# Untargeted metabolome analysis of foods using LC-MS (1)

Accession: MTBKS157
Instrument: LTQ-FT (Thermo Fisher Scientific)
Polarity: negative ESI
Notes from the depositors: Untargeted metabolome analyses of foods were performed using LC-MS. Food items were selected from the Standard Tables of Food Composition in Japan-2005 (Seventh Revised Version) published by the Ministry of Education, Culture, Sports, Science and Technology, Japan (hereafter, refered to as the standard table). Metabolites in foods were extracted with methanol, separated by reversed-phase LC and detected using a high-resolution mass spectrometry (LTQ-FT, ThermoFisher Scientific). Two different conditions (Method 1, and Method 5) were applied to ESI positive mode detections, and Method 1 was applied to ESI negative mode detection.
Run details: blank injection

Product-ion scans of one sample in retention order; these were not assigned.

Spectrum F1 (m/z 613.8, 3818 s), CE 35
# m/z intensity
466.7 0.30
481.4 0.22
525.2 0.20
529.5 0.19
531.9 0.32
542.4 0.29
567.4 0.41
568.1 0.44
583.7 0.38
595.7 1.00
596.5 0.30
603.9 0.35
605.4 0.24
609.3 0.70

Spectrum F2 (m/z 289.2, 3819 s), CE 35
# m/z intensity
165.2 0.01
214.8 0.01
243.9 0.02
245.2 0.07
246.1 0.01
255.5 0.01
262.0 0.03
271.3 1.00
272.0 0.01
273.0 0.02

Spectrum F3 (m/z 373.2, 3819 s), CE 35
# m/z intensity
145.2 0.05
245.1 0.26
277.0 0.04
281.2 0.04
295.4 0.08
311.4 0.06
313.3 0.06
327.2 0.19
329.1 0.06
330.3 0.08
337.4 0.21
339.4 0.08
354.8 0.11
355.4 1.00

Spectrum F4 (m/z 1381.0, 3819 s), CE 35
# m/z intensity
1078.9 1.00

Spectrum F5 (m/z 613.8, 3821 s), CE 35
# m/z intensity
253.3 0.51
320.6 0.23
454.6 0.37
533.7 0.36
555.1 0.26
566.9 0.78
567.5 0.42
569.3 0.26
570.5 0.63
590.4 0.49
595.3 1.00
596.0 0.55
597.2 0.32
613.9 0.55

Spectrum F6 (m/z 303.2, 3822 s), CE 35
# m/z intensity
232.0 0.01
241.3 0.01
257.0 0.01
258.8 0.01
285.3 1.00
287.5 0.03

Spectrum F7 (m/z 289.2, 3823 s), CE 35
# m/z intensity
245.3 0.02
253.9 0.01
271.2 1.00
272.4 0.01
273.2 0.04

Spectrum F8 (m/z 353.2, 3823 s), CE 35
# m/z intensity
199.2 0.03
237.0 0.02
237.8 0.02
259.2 0.09
283.8 0.02
305.5 0.03
311.2 0.02
315.1 0.02
317.4 0.08
319.4 0.02
335.3 1.00
336.2 0.04
337.2 0.21
338.3 0.03

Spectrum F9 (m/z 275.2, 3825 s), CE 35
# m/z intensity
230.9 0.02
246.6 0.02
257.2 1.00
259.3 0.03

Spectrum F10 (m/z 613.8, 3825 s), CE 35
# m/z intensity
354.0 0.24
402.6 0.25
445.4 0.59
498.0 0.81
499.3 0.21
546.1 0.43
549.2 0.53
553.8 0.18
567.4 0.66
569.9 0.32
577.2 1.00
578.2 0.44
595.4 0.64
596.1 0.52

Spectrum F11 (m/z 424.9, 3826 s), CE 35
# m/z intensity
218.1 0.19
295.3 0.13
324.3 0.17
329.5 0.15
331.3 0.14
332.3 0.17
357.3 0.51
379.0 0.61
381.2 0.89
389.2 0.33
401.1 0.23
406.6 0.56
407.3 1.00
408.1 0.17

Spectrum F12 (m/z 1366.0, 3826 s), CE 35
# m/z intensity
1206.0 1.00
1350.5 0.31

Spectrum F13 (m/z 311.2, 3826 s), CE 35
# m/z intensity
170.0 0.11
183.1 1.00
184.0 0.22
197.1 0.05
197.9 0.14
239.5 0.06
243.1 0.06
247.4 0.05
249.4 0.05
253.1 0.06
267.1 0.15
293.0 0.78
294.0 0.14
311.2 0.17

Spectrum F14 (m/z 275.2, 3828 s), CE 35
# m/z intensity
257.2 1.00
259.3 0.03

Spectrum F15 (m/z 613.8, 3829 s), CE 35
# m/z intensity
363.5 0.80
444.3 0.34
449.5 0.29
481.2 0.39
500.1 0.32
529.1 0.29
539.2 0.24
541.4 0.41
569.2 0.34
570.1 0.41
581.6 0.32
582.8 0.32
595.4 1.00
596.8 0.79

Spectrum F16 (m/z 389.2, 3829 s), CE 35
# m/z intensity
177.1 0.15
233.3 0.21
247.0 0.19
275.2 0.16
292.9 0.20
301.0 0.30
311.4 0.15
315.3 0.32
327.4 0.15
329.3 0.18
331.2 0.22
343.1 0.39
353.2 0.64
371.3 1.00

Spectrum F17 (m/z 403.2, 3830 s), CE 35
# m/z intensity
242.9 0.17
247.3 0.29
275.2 0.15
315.2 0.22
321.0 0.26
325.1 0.15
343.4 0.15
357.2 1.00
359.2 0.54
360.0 0.19
367.4 0.45
373.2 0.16
375.0 0.25
385.1 0.95

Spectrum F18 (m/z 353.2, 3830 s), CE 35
# m/z intensity
183.1 0.05
219.2 0.02
229.3 0.03
231.3 0.03
255.2 0.03
259.2 0.06
293.1 0.04
307.2 0.04
309.3 0.14
311.3 0.04
316.6 0.04
335.3 1.00
336.2 0.06
337.2 0.22

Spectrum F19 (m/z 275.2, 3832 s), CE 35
# m/z intensity
239.0 0.01
257.2 1.00
259.3 0.03

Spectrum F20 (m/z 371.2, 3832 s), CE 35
# m/z intensity
141.2 0.02
238.4 0.02
240.2 0.04
275.0 0.03
279.3 0.04
285.3 0.03
309.6 0.03
327.2 0.05
335.3 0.11
339.5 0.03
353.3 1.00
354.2 0.02
355.3 0.05
362.5 0.04

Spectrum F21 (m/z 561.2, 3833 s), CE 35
# m/z intensity
182.9 0.28
382.4 0.20
409.1 0.23
458.7 0.27
467.5 0.26
479.1 0.19
493.2 0.21
514.7 0.32
515.4 1.00
519.3 0.19
530.4 0.26
542.6 0.83
543.5 0.74
553.1 0.28

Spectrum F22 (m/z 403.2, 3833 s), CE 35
# m/z intensity
191.3 0.18
247.2 0.35
269.4 0.24
289.1 0.21
297.3 0.30
314.9 0.25
335.1 0.28
341.3 0.20
357.1 0.32
359.3 0.75
373.4 0.28
384.8 0.68
385.4 1.00
386.2 0.19

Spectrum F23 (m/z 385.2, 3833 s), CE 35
# m/z intensity
191.1 0.03
239.4 0.04
247.0 0.03
251.3 0.03
255.0 0.04
291.3 0.04
317.2 0.03
324.9 0.03
328.3 0.04
339.2 0.37
340.1 0.03
341.2 0.09
349.4 0.20
367.3 1.00

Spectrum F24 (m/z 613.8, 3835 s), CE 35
# m/z intensity
469.4 0.28
472.5 0.46
499.8 0.26
507.2 0.37
516.3 0.31
517.4 0.82
553.1 0.46
555.5 0.78
567.7 0.41
568.5 0.34
569.9 0.47
595.7 1.00
599.3 0.35
604.2 0.24

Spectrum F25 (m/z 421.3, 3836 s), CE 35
# m/z intensity
274.4 0.17
279.0 0.18
323.5 0.26
325.4 0.32
333.0 0.30
347.0 0.33
357.8 0.20
360.8 0.16
371.4 0.23
375.6 0.97
377.0 0.30
385.7 0.21
403.1 1.00
405.5 0.32

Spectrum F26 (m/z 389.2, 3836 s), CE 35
# m/z intensity
187.2 0.06
205.3 0.09
261.2 0.09
275.1 0.09
277.4 0.08
287.3 0.06
293.2 0.14
303.2 0.15
311.4 0.13
343.0 0.31
345.0 0.30
353.3 0.48
361.7 0.07
371.2 1.00

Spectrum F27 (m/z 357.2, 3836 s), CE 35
# m/z intensity
173.2 0.02
215.1 0.02
240.8 0.02
243.2 0.02
253.3 0.03
294.9 0.02
297.2 0.06
299.1 0.03
311.1 0.17
313.2 0.10
323.3 0.10
337.0 0.02
339.3 1.00
341.2 0.11

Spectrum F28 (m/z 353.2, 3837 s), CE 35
# m/z intensity
201.2 0.05
213.4 0.04
259.3 0.07
269.2 0.04
285.1 0.05
286.3 0.06
293.2 0.04
307.1 0.07
309.1 0.19
327.3 0.03
334.5 0.07
335.3 1.00
336.0 0.05
337.4 0.15

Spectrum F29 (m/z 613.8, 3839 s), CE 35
# m/z intensity
326.2 0.34
381.5 0.36
400.1 1.00
511.8 0.38
513.7 0.46
517.4 0.95
548.8 0.30
551.5 0.37
557.1 0.29
567.0 0.49
568.2 0.95
569.3 0.94
576.1 0.47
595.7 0.43

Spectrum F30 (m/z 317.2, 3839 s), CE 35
# m/z intensity
146.9 0.02
181.1 0.01
185.1 0.01
187.0 0.01
237.1 0.01
271.1 0.02
273.1 0.04
283.1 0.01
299.3 1.00
301.3 0.02
